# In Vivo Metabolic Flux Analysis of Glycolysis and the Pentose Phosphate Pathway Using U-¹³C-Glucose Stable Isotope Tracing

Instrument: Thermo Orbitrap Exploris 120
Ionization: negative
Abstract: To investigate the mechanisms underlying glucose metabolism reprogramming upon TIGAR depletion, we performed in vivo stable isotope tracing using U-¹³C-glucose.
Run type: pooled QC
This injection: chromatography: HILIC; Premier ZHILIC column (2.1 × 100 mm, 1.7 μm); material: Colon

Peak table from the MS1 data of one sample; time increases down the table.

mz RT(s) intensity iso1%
135.8947 391 4.9e4 -
123.0186 391 3.7e4 -
98.9490 391 1.9e5 -
136.8916 391 1.5e5 -
134.0176 391 9.5e4 -
126.9050 391 7.1e4 -
124.0073 391 3.9e4 -
76.9700 391 2.7e4 -
90.0097 391 2.7e4 -
109.0156 391 7.0e4 -
103.0400 391 3.7e4 -
135.0423 392 1.4e5 -
80.0016 392 1.3e5 -
84.9906 392 1.1e5 -
104.0128 392 6.8e4 -
94.9806 392 6.5e4 -
112.9992 392 5.0e4 -
108.0316 392 4.4e4 -
92.0128 392 4.4e4 -
85.0043 392 1.1e5 -
148.9645 392 9.7e4 3
156.9363 392 6.1e4 -
136.0264 392 5.7e4 -
88.0404 393 2.2e5 -
74.0247 393 1.1e5 -
100.9461 393 6.4e4 -
84.9906 393 1.2e5 -
130.0873 393 9.4e4 -
145.0268 393 9.4e4 -
109.0156 393 6.8e4 -
98.0248 393 5.3e4 -
121.0156 394 1.2e5 -
112.9992 394 4.4e4 -
94.9806 395 6.2e4 -
114.9341 396 4.8e4 -
85.0294 396 2.2e5 -
80.0017 396 1.2e5 -
147.0298 397 1.6e5 -
71.0138 397 2.0e5 -
114.9493 397 2.7e4 -
